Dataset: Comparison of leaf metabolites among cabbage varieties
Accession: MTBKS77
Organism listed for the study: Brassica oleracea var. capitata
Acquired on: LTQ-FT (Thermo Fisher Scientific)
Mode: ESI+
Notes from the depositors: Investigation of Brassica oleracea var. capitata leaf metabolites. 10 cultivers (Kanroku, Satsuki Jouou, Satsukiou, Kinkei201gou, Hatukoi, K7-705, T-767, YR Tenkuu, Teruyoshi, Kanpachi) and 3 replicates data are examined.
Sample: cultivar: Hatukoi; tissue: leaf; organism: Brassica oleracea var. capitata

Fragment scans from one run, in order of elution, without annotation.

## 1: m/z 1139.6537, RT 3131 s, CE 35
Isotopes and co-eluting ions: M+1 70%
1010.487, 42
1081.521, 999
1111.606, 32
1121.620, 415

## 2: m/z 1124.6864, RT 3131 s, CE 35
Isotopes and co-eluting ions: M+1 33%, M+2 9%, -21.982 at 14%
994.594, 89
995.627, 67
1037.635, 31
1038.623, 36
1065.669, 999
1066.658, 936
1095.665, 36
1096.652, 38
1105.637, 240
1106.646, 241

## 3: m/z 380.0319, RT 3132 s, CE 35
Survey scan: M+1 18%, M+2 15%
311.883, 999

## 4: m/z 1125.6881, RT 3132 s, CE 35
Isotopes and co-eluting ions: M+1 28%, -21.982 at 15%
995.652, 78
996.683, 49
1039.596, 34
1066.162, 227
1066.854, 999
1067.716, 669
1096.577, 34
1106.611, 219
1107.609, 211

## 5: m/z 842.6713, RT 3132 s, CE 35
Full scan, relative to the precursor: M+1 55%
595.259, 33
662.572, 163
680.455, 999
824.533, 84

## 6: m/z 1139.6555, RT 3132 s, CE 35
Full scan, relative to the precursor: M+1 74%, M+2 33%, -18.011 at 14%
1010.529, 39
1081.588, 999
1111.611, 34
1121.605, 397

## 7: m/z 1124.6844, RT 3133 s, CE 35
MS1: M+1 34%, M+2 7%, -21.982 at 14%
994.552, 49
995.654, 79
1038.664, 37
1065.637, 692
1066.639, 999
1096.689, 33
1105.667, 164
1106.616, 253

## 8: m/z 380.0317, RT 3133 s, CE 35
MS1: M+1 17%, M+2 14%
311.928, 999

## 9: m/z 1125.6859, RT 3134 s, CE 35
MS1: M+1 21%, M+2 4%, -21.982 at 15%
995.650, 61
996.623, 38
1038.697, 33
1066.582, 999
1067.637, 662
1096.690, 40
1106.644, 223
1107.679, 182

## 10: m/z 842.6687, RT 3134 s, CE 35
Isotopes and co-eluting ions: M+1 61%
662.539, 82
680.385, 999
824.485, 38

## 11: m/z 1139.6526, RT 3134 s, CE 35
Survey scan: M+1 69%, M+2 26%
1010.540, 38
1081.546, 999
1121.630, 378

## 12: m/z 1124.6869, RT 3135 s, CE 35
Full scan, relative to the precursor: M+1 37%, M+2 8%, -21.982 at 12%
994.593, 50
995.639, 65
1038.621, 34
1065.683, 763
1066.661, 999
1096.682, 32
1105.646, 166
1106.604, 264

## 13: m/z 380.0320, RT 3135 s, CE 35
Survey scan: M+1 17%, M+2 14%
311.923, 999

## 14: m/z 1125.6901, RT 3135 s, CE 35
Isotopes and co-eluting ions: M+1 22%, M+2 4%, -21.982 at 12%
995.650, 68
996.723, 51
1039.683, 31
1066.591, 999
1067.644, 783
1096.707, 32
1106.645, 225
1107.679, 190

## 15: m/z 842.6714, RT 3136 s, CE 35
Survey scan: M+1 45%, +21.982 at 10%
599.240, 32
662.613, 61
680.413, 999
824.837, 45

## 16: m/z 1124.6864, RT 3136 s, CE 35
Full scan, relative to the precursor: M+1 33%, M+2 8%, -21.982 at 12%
994.665, 68
995.727, 64
1038.607, 40
1065.690, 793
1066.647, 999
1096.741, 39
1105.788, 205
1106.691, 263

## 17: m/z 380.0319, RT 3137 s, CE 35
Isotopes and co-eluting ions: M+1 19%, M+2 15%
311.956, 999

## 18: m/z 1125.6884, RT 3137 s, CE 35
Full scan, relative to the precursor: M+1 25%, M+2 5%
995.633, 63
996.608, 59
1039.682, 34
1066.546, 999
1067.609, 807
1097.677, 36
1106.641, 201
1107.700, 232

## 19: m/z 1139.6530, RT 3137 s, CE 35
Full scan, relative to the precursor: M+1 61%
1010.616, 43
1081.573, 999
1111.669, 31
1121.575, 397

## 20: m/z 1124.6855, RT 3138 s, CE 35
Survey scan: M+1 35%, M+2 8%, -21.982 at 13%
994.559, 78
995.572, 65
1037.687, 30
1038.772, 37
1065.623, 954
1066.622, 999
1095.614, 34
1096.661, 40
1105.717, 206
1106.637, 248

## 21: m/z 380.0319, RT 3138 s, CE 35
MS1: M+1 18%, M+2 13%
311.932, 999

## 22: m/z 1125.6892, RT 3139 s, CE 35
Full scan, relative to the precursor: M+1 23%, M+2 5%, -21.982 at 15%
995.486, 70
996.593, 44
1066.629, 999
1067.622, 620
1096.569, 37
1106.631, 246
1107.637, 153

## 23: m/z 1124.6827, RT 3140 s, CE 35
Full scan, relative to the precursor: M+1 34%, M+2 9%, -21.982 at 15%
994.576, 65
995.601, 75
1038.658, 31
1065.693, 999
1066.635, 974
1095.601, 42
1096.590, 44
1105.676, 228
1106.640, 260

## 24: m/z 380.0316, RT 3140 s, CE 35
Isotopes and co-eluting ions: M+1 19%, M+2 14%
311.913, 999

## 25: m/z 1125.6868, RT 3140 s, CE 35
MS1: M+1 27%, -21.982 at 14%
995.635, 67
996.622, 53
1038.591, 37
1066.598, 999
1067.621, 677
1097.687, 31
1106.656, 201
1107.678, 173

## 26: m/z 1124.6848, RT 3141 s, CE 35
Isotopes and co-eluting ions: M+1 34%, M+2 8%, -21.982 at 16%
994.502, 72
995.567, 76
1038.679, 50
1065.770, 999
1066.677, 967
1095.666, 40
1096.720, 39
1105.650, 195
1106.667, 258

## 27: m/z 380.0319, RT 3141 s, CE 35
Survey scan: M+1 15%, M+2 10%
311.913, 999

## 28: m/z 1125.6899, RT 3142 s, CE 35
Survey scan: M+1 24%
995.769, 62
996.741, 45
1038.569, 31
1066.588, 999
1067.634, 736
1097.638, 35
1106.655, 212
1107.669, 210

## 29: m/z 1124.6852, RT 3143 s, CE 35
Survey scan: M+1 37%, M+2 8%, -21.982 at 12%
994.604, 46
995.654, 69
1038.675, 39
1065.637, 557
1066.644, 999
1096.706, 34
1105.655, 127
1106.614, 241

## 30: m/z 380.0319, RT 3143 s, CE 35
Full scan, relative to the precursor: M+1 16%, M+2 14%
311.899, 999
